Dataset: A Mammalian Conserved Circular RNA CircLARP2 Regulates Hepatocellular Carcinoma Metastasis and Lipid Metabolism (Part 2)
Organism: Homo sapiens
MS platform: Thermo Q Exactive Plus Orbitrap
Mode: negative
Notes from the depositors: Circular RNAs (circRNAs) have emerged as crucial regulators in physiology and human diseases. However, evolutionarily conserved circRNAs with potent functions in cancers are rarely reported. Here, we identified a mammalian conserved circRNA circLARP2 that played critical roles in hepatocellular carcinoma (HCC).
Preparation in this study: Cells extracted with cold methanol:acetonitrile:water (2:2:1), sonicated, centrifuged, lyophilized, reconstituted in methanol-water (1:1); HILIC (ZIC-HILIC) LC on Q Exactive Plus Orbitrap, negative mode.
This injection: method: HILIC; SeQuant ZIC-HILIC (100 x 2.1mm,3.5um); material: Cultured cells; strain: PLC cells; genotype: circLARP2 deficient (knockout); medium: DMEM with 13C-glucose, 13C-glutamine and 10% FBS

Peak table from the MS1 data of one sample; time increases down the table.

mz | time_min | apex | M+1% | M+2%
562.229 | 5.86 | 2.4e5 | - | -
521.328 | 5.86 | 2.3e5 | - | -
643.256 | 5.86 | 2.3e5 | - | -
873.576 | 5.86 | 2.2e5 | - | -
335.154 | 5.86 | 2.2e5 | - | -
538.210 | 5.86 | 2.1e5 | - | -
337.161 | 5.86 | 2.0e5 | - | -
658.204 | 5.86 | 1.7e5 | - | -
549.252 | 5.86 | 1.7e5 | - | -
516.310 | 5.86 | 1.6e5 | - | -
585.302 | 5.86 | 1.6e5 | 42 | 73
686.326 | 5.86 | 1.5e5 | - | -
514.304 | 5.86 | 1.5e5 | - | -
536.385 | 5.87 | 1.0e6 | - | -
443.307 | 5.87 | 7.8e5 | - | -
444.310 | 5.87 | 6.5e5 | - | -
534.378 | 5.87 | 6.2e5 | - | -
553.361 | 5.87 | 5.9e5 | - | -
442.303 | 5.87 | 3.9e5 | - | -
575.268 | 5.87 | 3.9e5 | 26 | -
708.233 | 5.87 | 3.8e5 | 33 | -
515.307 | 5.87 | 3.8e5 | - | -
590.217 | 5.87 | 3.4e5 | - | -
455.347 | 5.87 | 3.0e5 | - | -
469.340 | 5.87 | 2.9e5 | - | -
443.199 | 5.87 | 2.5e5 | - | -
427.158 | 5.87 | 2.5e5 | - | -
294.182 | 5.87 | 2.5e5 | - | -
641.249 | 5.87 | 2.5e5 | - | -
567.390 | 5.87 | 2.2e5 | - | -
776.221 | 5.87 | 2.0e5 | - | -
490.330 | 5.87 | 1.9e5 | - | -
559.362 | 5.87 | 1.8e5 | - | -
564.380 | 5.87 | 1.7e5 | - | -
481.380 | 5.87 | 1.7e5 | - | -
674.184 | 5.87 | 1.5e5 | - | -
173.926 | 5.87 | 2.7e5 | - | -
395.220 | 5.88 | 6.4e5 | 25 | -
557.356 | 5.88 | 5.5e5 | 38 | -
533.375 | 5.88 | 4.7e5 | - | -
597.349 | 5.88 | 4.5e5 | 39 | 16
129.936 | 5.88 | 4.0e5 | - | -
594.339 | 5.88 | 3.9e5 | 38 | 17
554.346 | 5.88 | 3.6e5 | 43 | -
607.383 | 5.88 | 3.5e5 | 34 | -
532.371 | 5.88 | 2.9e5 | - | -
609.389 | 5.88 | 2.9e5 | 24 | -
605.376 | 5.88 | 2.8e5 | 55 | -
466.330 | 5.88 | 2.7e5 | 30 | -
463.208 | 5.88 | 2.6e5 | - | -
565.383 | 5.88 | 2.3e5 | - | -
563.376 | 5.88 | 1.8e5 | - | -
665.337 | 5.88 | 1.8e5 | 55 | -
662.326 | 5.88 | 1.8e5 | - | -
603.369 | 5.88 | 1.7e5 | - | -
625.343 | 5.88 | 1.6e5 | - | -
675.370 | 5.88 | 1.6e5 | - | -
477.366 | 5.88 | 1.6e5 | - | -
566.386 | 5.88 | 1.6e5 | - | -
479.374 | 5.88 | 1.8e5 | - | -
281.261 | 5.89 | 2.1e5 | - | -
279.254 | 5.89 | 1.8e5 | - | -
339.215 | 5.90 | 3.2e5 | 23 | -
283.268 | 5.91 | 1.7e5 | - | -
215.922 | 5.91 | 2.8e5 | - | -
656.885 | 5.92 | 4.7e5 | 11 | -
223.841 | 5.92 | 3.8e5 | - | -
606.856 | 5.92 | 2.9e5 | 20 | -
724.873 | 5.92 | 2.8e5 | - | -
736.829 | 5.92 | 1.9e5 | - | -
431.236 | 5.93 | 5.6e5 | 28 | 33
313.909 | 5.93 | 2.8e5 | - | -
388.858 | 5.93 | 2.5e5 | - | -
674.843 | 5.93 | 1.7e5 | - | -
102.949 | 5.94 | 3.2e5 | - | -
367.264 | 5.95 | 2.3e5 | 38 | -
475.342 | 5.95 | 2.2e5 | 32 | -
734.249 | 5.95 | 1.7e5 | 35 | -
583.372 | 5.95 | 1.6e5 | - | -
469.304 | 5.96 | 4.9e5 | 49 | -
533.296 | 5.96 | 4.9e5 | 34 | 23
562.224 | 5.96 | 4.3e5 | 39 | 20
557.384 | 5.96 | 3.6e5 | 24 | -
666.262 | 5.96 | 3.3e5 | 31 | -
338.270 | 5.96 | 2.3e5 | - | -
477.349 | 5.96 | 1.8e5 | - | -
520.257 | 5.96 | 1.7e5 | - | -
471.310 | 5.96 | 1.6e5 | - | -
479.338 | 5.96 | 1.6e5 | 48 | -
477.331 | 5.96 | 1.6e5 | - | -
565.234 | 5.96 | 1.5e5 | - | -
598.274 | 5.97 | 5.5e5 | 41 | 12
382.145 | 5.97 | 3.4e5 | 27 | -
620.355 | 5.97 | 2.0e5 | 40 | -
534.281 | 5.97 | 1.7e5 | 38 | -
401.148 | 5.97 | 3.3e5 | 17 | 32
601.284 | 5.97 | 2.2e5 | 27 | -
353.142 | 5.98 | 8.9e5 | 20 | -
253.217 | 5.98 | 4.1e5 | - | -
441.309 | 5.98 | 4.0e5 | 26 | -
438.299 | 5.98 | 3.6e5 | - | -
451.343 | 5.98 | 2.5e5 | 43 | -
449.337 | 5.98 | 2.4e5 | - | -
623.365 | 5.98 | 2.3e5 | 30 | -
453.350 | 5.98 | 2.2e5 | 27 | -
321.204 | 5.98 | 1.7e5 | - | -
605.111 | 5.98 | 1.7e5 | - | -
370.296 | 5.99 | 3.9e5 | 27 | -
388.307 | 5.99 | 2.2e5 | - | -
258.901 | 6.00 | 1.5e5 | - | -
537.367 | 6.01 | 4.1e5 | 33 | -
182.900 | 6.02 | 1.9e5 | - | -
538.351 | 6.02 | 1.7e5 | - | -
507.195 | 6.04 | 5.1e5 | 27 | -
297.243 | 6.04 | 4.7e5 | 20 | -
432.161 | 6.04 | 3.7e5 | 30 | -
587.139 | 6.04 | 2.6e5 | 37 | 39
519.151 | 6.04 | 2.5e5 | 33 | 52
655.126 | 6.04 | 2.5e5 | 32 | 29
419.153 | 6.04 | 2.4e5 | - | -
643.170 | 6.04 | 2.3e5 | 36 | -
449.163 | 6.04 | 2.3e5 | 30 | -
453.159 | 6.04 | 2.1e5 | - | -
711.158 | 6.04 | 2.0e5 | 27 | -
451.164 | 6.04 | 4.1e5 | - | -
575.183 | 6.04 | 3.6e5 | 27 | -
492.310 | 6.04 | 1.9e5 | 32 | -
419.301 | 6.05 | 6.2e5 | 24 | -
448.156 | 6.05 | 2.4e5 | - | -
198.864 | 6.05 | 2.0e5 | - | -
508.341 | 6.06 | 2.2e5 | - | -
299.259 | 6.06 | 2.0e5 | - | -
464.315 | 6.06 | 1.5e5 | - | -
656.885 | 6.07 | 6.0e5 | - | -
253.217 | 6.07 | 2.6e5 | - | -
735.442 | 6.07 | 2.5e5 | 48 | -
467.325 | 6.07 | 1.9e5 | - | -
429.195 | 6.07 | 7.4e5 | 24 | -
412.192 | 6.07 | 3.3e5 | 26 | -
365.246 | 6.07 | 3.0e5 | - | -
375.275 | 6.07 | 2.5e5 | - | -
898.594 | 6.07 | 2.0e5 | - | -
598.853 | 6.07 | 1.9e5 | - | -
184.916 | 6.08 | 3.1e5 | - | -
381.280 | 6.08 | 7.0e5 | 25 | -
668.841 | 6.08 | 3.3e5 | 19 | -
534.861 | 6.08 | 2.3e5 | - | -
378.918 | 6.08 | 1.9e5 | - | -
736.829 | 6.08 | 1.9e5 | - | -
568.362 | 6.09 | 7.7e5 | 28 | -
583.412 | 6.09 | 3.3e5 | - | -
573.379 | 6.09 | 2.9e5 | - | -
580.402 | 6.09 | 2.2e5 | - | -
579.399 | 6.09 | 2.1e5 | - | -
582.409 | 6.09 | 2.0e5 | - | -
585.419 | 6.09 | 1.7e5 | - | -
571.372 | 6.10 | 4.6e5 | 26 | -
600.854 | 6.10 | 4.6e5 | 16 | -
462.878 | 6.10 | 3.5e5 | - | -
581.405 | 6.10 | 2.4e5 | - | -
578.396 | 6.10 | 1.9e5 | - | -
386.862 | 6.11 | 4.0e5 | - | -
482.837 | 6.11 | 3.0e5 | - | -
646.857 | 6.11 | 2.3e5 | - | -
570.369 | 6.11 | 2.2e5 | - | -
384.862 | 6.11 | 1.7e5 | - | -
606.856 | 6.12 | 3.0e5 | - | -
528.840 | 6.12 | 1.6e5 | - | -
394.890 | 6.12 | 1.0e6 | - | -
346.862 | 6.12 | 2.7e5 | - | -
119.907 | 6.12 | 2.1e5 | - | -
220.846 | 6.12 | 1.6e5 | - | -
450.299 | 6.13 | 5.8e5 | - | -
578.870 | 6.13 | 3.3e5 | - | -
498.913 | 6.13 | 2.3e5 | - | -
340.940 | 6.13 | 2.2e5 | - | -
602.849 | 6.13 | 2.0e5 | - | -
566.900 | 6.13 | 1.8e5 | - | -
230.869 | 6.13 | 1.8e5 | - | -
460.853 | 6.13 | 1.6e5 | - | -
414.850 | 6.13 | 3.0e5 | - | -
674.843 | 6.13 | 1.8e5 | 28 | -
538.869 | 6.14 | 4.7e5 | 19 | -
724.873 | 6.14 | 3.4e5 | - | -
550.825 | 6.14 | 1.9e5 | - | -
792.861 | 6.14 | 1.8e5 | - | -
320.871 | 6.14 | 1.7e5 | - | -
714.844 | 6.14 | 1.7e5 | - | -
392.865 | 6.14 | 2.4e5 | - | -
453.309 | 6.14 | 1.8e5 | - | -
136.910 | 6.14 | 1.6e5 | - | -
324.878 | 6.15 | 2.4e5 | - | -
376.903 | 6.15 | 2.0e5 | - | -
329.248 | 6.15 | 6.0e5 | 25 | -
296.890 | 6.16 | 1.6e5 | - | -
408.161 | 6.17 | 5.1e5 | 27 | -
631.126 | 6.17 | 3.1e5 | 34 | 39
551.182 | 6.17 | 2.7e5 | 28 | -
538.351 | 6.17 | 2.6e5 | 34 | -
687.157 | 6.17 | 2.3e5 | 29 | -
